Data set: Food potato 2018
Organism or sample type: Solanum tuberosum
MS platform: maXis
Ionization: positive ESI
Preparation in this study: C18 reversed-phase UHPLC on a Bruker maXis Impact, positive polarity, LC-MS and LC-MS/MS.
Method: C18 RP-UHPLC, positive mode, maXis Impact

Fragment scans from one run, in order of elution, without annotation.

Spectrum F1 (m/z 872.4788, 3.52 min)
129.1010 Th, 28; 147.0756 Th, 9; 185.1627 Th, 13; 246.1420 Th, 6; 358.1697 Th, 6; 456.2787 Th, 10; 502.2937 Th, 7; 570.3196 Th, 12; 736.3935 Th, 9; 749.9128 Th, 6; 750.4109 Th, 7; 766.4035 Th, 7; 766.9019 Th, 7; 799.4454 Th, 9; 799.9452 Th, 7; 868.4887 Th, 30; 869.4927 Th, 23; 872.4788 Th, 100

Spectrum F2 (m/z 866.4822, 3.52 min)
129.1016 Th, 1; 866.4841 Th, 100

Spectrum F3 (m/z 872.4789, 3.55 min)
129.1017 Th, 21; 147.0440 Th, 18; 147.0756 Th, 7; 185.1644 Th, 8; 246.1448 Th, 7; 271.0565 Th, 23; 272.0605 Th, 5; 293.1017 Th, 6; 301.0700 Th, 8; 456.2766 Th, 7; 503.2876 Th, 6; 570.3220 Th, 7; 749.9130 Th, 7; 799.9458 Th, 5; 868.4955 Th, 99; 869.4998 Th, 100; 870.5042 Th, 38; 872.4816 Th, 58

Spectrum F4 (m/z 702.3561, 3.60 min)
129.1007 Th, 39; 130.0484 Th, 14; 147.0753 Th, 37; 183.1474 Th, 46; 185.0541 Th, 18; 202.0798 Th, 16; 211.1405 Th, 14; 213.0491 Th, 13; 230.0755 Th, 67; 246.1382 Th, 12; 271.0563 Th, 13; 326.1679 Th, 100; 327.1262 Th, 28; 327.1695 Th, 16; 440.2062 Th, 15; 502.2953 Th, 17; 587.8204 Th, 54; 588.3242 Th, 30

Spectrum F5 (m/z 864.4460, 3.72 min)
110.0711 Th, 67; 147.0429 Th, 21; 159.0897 Th, 35; 185.1637 Th, 56; 199.1084 Th, 22; 213.1575 Th, 100; 227.0996 Th, 43; 326.1652 Th, 39; 377.1552 Th, 51; 448.1894 Th, 25; 563.2167 Th, 95; 701.8235 Th, 87; 702.3292 Th, 73; 702.8263 Th, 32; 758.3664 Th, 34; 758.8693 Th, 27; 862.4534 Th, 80; 864.4529 Th, 40

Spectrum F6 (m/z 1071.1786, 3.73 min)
110.0703 Th, 24; 159.0904 Th, 17; 324.1273 Th, 9; 349.1585 Th, 16; 377.1536 Th, 42; 378.1548 Th, 8; 448.1902 Th, 18; 563.2164 Th, 57; 564.2186 Th, 14; 1026.4022 Th, 9; 1050.9199 Th, 9; 1051.1698 Th, 10; 1065.4230 Th, 11; 1065.6688 Th, 13; 1065.9253 Th, 10; 1069.4275 Th, 48; 1069.6775 Th, 100; 1071.1750 Th, 12

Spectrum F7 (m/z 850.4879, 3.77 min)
110.0695 Th, 1; 120.0792 Th, 2; 130.0639 Th, 1; 136.0732 Th, 1; 147.0427 Th, 1; 155.0787 Th, 1; 159.0907 Th, 3; 175.1066 Th, 1; 221.1029 Th, 1; 233.1250 Th, 1; 249.0988 Th, 1; 271.0583 Th, 1; 377.1557 Th, 2; 435.1548 Th, 1; 448.1840 Th, 1; 563.2147 Th, 2; 564.2145 Th, 1; 850.4886 Th, 100

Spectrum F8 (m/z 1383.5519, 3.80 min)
147.0386 Th, 6; 221.1005 Th, 19; 249.0954 Th, 43; 250.1008 Th, 11; 271.0602 Th, 19; 272.0580 Th, 6; 292.1440 Th, 5; 293.0975 Th, 7; 320.1326 Th, 27; 433.1140 Th, 11; 435.1577 Th, 100; 435.2196 Th, 7; 436.1590 Th, 25; 645.3033 Th, 6; 887.2537 Th, 13; 888.2590 Th, 7; 1238.4895 Th, 6; 1383.5503 Th, 49

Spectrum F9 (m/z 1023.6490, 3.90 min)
110.0695 Th, 12; 130.0627 Th, 11; 159.0880 Th, 25; 183.1465 Th, 10; 221.1001 Th, 53; 222.1038 Th, 8; 249.0945 Th, 100; 250.0970 Th, 17; 320.1306 Th, 32; 321.1337 Th, 9; 378.2002 Th, 11; 435.1556 Th, 74; 435.2166 Th, 8; 436.1585 Th, 14; 1019.1469 Th, 9; 1019.3902 Th, 10; 1019.6533 Th, 9; 1023.6542 Th, 79

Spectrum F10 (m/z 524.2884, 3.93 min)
71.0504 Th, 4; 85.0280 Th, 15; 91.0398 Th, 2; 109.0988 Th, 4; 114.1049 Th, 2; 127.0379 Th, 5; 129.0529 Th, 8; 145.0475 Th, 7; 147.0635 Th, 4; 159.1131 Th, 2; 383.3295 Th, 3; 396.3252 Th, 2; 398.3361 Th, 100; 399.3374 Th, 34; 400.3380 Th, 4; 521.2640 Th, 3

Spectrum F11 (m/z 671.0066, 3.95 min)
84.0823 Th, 6; 86.0945 Th, 10; 120.0784 Th, 8; 129.1000 Th, 16; 136.0726 Th, 27; 185.1633 Th, 29; 186.1668 Th, 7; 193.0952 Th, 21; 199.1027 Th, 8; 201.1192 Th, 6; 213.1545 Th, 21; 227.0982 Th, 23; 230.0744 Th, 7; 263.1348 Th, 100; 264.1389 Th, 19; 279.2262 Th, 8; 326.1651 Th, 11; 350.2180 Th, 6

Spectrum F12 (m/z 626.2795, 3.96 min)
85.0276 Th, 4; 159.1130 Th, 3; 255.2054 Th, 4; 261.0231 Th, 7; 279.0336 Th, 10; 321.0440 Th, 3; 381.0645 Th, 5; 383.0783 Th, 5; 383.3261 Th, 11; 399.0760 Th, 4; 478.9820 Th, 3; 539.9995 Th, 4; 540.9998 Th, 8; 559.0101 Th, 4; 622.0166 Th, 6; 623.0236 Th, 100; 624.0237 Th, 28; 626.2783 Th, 4

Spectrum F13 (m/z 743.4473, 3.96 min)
85.0276 Th, 6; 127.0374 Th, 12; 145.0469 Th, 16; 159.0894 Th, 8; 159.1145 Th, 7; 163.0604 Th, 11; 213.1593 Th, 11; 253.1915 Th, 10; 255.2081 Th, 32; 271.0541 Th, 11; 273.2155 Th, 7; 293.0947 Th, 7; 365.3147 Th, 8; 383.3251 Th, 100; 384.3304 Th, 31; 401.3361 Th, 35; 402.3386 Th, 13; 545.3747 Th, 6

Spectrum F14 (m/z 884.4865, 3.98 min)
85.0281 Th, 2; 114.0899 Th, 2; 129.0515 Th, 2; 145.0461 Th, 1; 147.0640 Th, 2; 253.1894 Th, 4; 254.1934 Th, 1; 271.0549 Th, 17; 271.2012 Th, 2; 272.0565 Th, 2; 396.3177 Th, 1; 414.3286 Th, 3; 433.1039 Th, 2; 725.1970 Th, 3; 726.2043 Th, 1; 866.4738 Th, 1; 882.4898 Th, 2; 884.4872 Th, 100

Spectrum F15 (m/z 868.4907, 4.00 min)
866.4752 Th, 100; 868.4866 Th, 33

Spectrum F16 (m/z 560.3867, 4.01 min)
271.0536 Th, 2; 272.0648 Th, 1; 398.3370 Th, 2; 558.3698 Th, 100; 560.3835 Th, 88

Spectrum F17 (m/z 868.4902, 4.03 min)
866.4744 Th, 6; 868.4910 Th, 100

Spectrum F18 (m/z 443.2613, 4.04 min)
85.0274 Th, 5; 129.0523 Th, 3; 147.0621 Th, 1; 398.3342 Th, 100; 399.3372 Th, 28; 400.3406 Th, 5

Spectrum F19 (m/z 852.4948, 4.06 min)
850.4787 Th, 13; 852.4956 Th, 100

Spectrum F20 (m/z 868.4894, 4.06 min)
868.4895 Th, 100; 868.8850 Th, 1

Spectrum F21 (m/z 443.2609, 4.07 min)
71.0493 Th, 1; 85.0277 Th, 6; 98.0948 Th, 3; 129.0525 Th, 4; 147.0636 Th, 1; 398.3333 Th, 100; 399.3371 Th, 33; 400.3423 Th, 5

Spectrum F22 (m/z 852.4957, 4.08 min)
850.4801 Th, 1; 852.4963 Th, 100

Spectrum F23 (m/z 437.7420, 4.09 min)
71.0499 Th, 5; 85.0281 Th, 11; 98.0959 Th, 5; 111.0456 Th, 2; 129.0504 Th, 9; 147.0629 Th, 5; 171.0601 Th, 2; 239.0938 Th, 2; 380.3226 Th, 2; 398.3332 Th, 100; 399.3365 Th, 31; 400.3395 Th, 4; 437.7393 Th, 9

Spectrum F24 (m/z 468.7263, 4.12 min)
83.0471 Th, 10; 98.9874 Th, 7; 111.0428 Th, 14; 152.9920 Th, 9; 209.0173 Th, 6; 227.0286 Th, 14; 317.6778 Th, 8; 398.3339 Th, 100; 399.3374 Th, 29

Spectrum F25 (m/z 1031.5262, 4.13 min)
85.0271 Th, 21; 129.0522 Th, 74; 147.0622 Th, 71; 167.1028 Th, 19; 253.1892 Th, 100; 254.1933 Th, 22; 271.1993 Th, 63; 273.0937 Th, 17; 283.2375 Th, 14; 293.1182 Th, 21; 397.3012 Th, 31; 415.3130 Th, 55; 416.3151 Th, 22; 725.3606 Th, 23; 869.4728 Th, 92; 870.4758 Th, 46; 871.4787 Th, 17; 1031.5294 Th, 67

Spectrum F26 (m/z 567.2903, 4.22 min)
70.0661 Th, 7; 110.0685 Th, 23; 120.0788 Th, 100; 121.0823 Th, 7; 129.1003 Th, 14; 136.0731 Th, 33; 145.0459 Th, 7; 166.0834 Th, 37; 189.1600 Th, 12; 193.0930 Th, 30; 207.1710 Th, 14; 212.1379 Th, 6; 217.1290 Th, 12; 237.1284 Th, 14; 245.1223 Th, 11; 253.0824 Th, 6; 368.1144 Th, 6; 449.2807 Th, 6

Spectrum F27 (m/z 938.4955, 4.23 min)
120.0758 Th, 1; 127.0387 Th, 2; 129.1008 Th, 2; 145.0468 Th, 2; 217.1287 Th, 2; 271.0524 Th, 2; 344.1841 Th, 1; 383.3248 Th, 3; 894.5051 Th, 9; 895.5154 Th, 4; 896.5058 Th, 2; 935.5361 Th, 1; 935.9620 Th, 1; 936.4806 Th, 1; 938.4943 Th, 100

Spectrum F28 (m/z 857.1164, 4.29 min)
120.0786 Th, 10; 129.0984 Th, 30; 136.0709 Th, 6; 193.0899 Th, 7; 217.1273 Th, 5; 218.1418 Th, 14; 240.1274 Th, 5; 245.1213 Th, 16; 271.0527 Th, 6; 344.1892 Th, 9; 744.3648 Th, 7; 744.8605 Th, 6; 817.8929 Th, 6; 818.4031 Th, 5; 853.4958 Th, 100; 854.4988 Th, 51; 855.4995 Th, 9; 857.1154 Th, 29

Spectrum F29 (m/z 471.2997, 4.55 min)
85.0649 Th, 5; 123.1153 Th, 27; 124.1182 Th, 5; 145.0466 Th, 10; 162.0735 Th, 15; 202.1040 Th, 61; 203.1062 Th, 6; 284.1830 Th, 10; 302.1895 Th, 6; 303.1992 Th, 3; 324.2126 Th, 47; 325.2166 Th, 13; 331.1822 Th, 31; 332.1903 Th, 5; 371.2120 Th, 100; 372.2146 Th, 20; 424.3014 Th, 9; 471.3014 Th, 99

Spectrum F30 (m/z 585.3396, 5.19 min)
102.0855 Th, 4; 123.1164 Th, 28; 124.1195 Th, 7; 159.0672 Th, 5; 202.1085 Th, 30; 203.1122 Th, 6; 216.1218 Th, 52; 217.1245 Th, 5; 228.1231 Th, 6; 324.2154 Th, 42; 325.2224 Th, 10; 331.1816 Th, 6; 332.1862 Th, 5; 371.2161 Th, 100; 372.2194 Th, 24; 397.2348 Th, 9; 558.0149 Th, 6; 585.3387 Th, 53

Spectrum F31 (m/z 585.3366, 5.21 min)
102.0920 Th, 3; 123.1169 Th, 22; 159.0650 Th, 13; 176.0910 Th, 7; 202.1058 Th, 13; 216.1227 Th, 100; 217.1233 Th, 13; 242.1371 Th, 7; 298.2004 Th, 5; 324.2165 Th, 11; 325.2211 Th, 3; 326.1944 Th, 3; 371.2165 Th, 32; 372.2239 Th, 11; 397.2345 Th, 3; 416.2301 Th, 3; 558.0182 Th, 6; 585.3383 Th, 32

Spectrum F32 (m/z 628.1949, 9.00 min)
223.0631 Th, 60; 224.0645 Th, 13; 225.0434 Th, 27; 226.0422 Th, 7; 266.9996 Th, 8; 281.0517 Th, 13; 285.0093 Th, 40; 286.0086 Th, 10; 297.0827 Th, 9; 299.0615 Th, 49; 300.0625 Th, 17; 355.0700 Th, 100; 356.0706 Th, 38; 357.0692 Th, 26; 359.0278 Th, 26; 371.1012 Th, 23; 372.1016 Th, 7; 429.0862 Th, 11

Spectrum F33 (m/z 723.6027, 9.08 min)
723.6014 Th, 100

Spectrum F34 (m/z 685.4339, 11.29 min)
685.4371 Th, 100
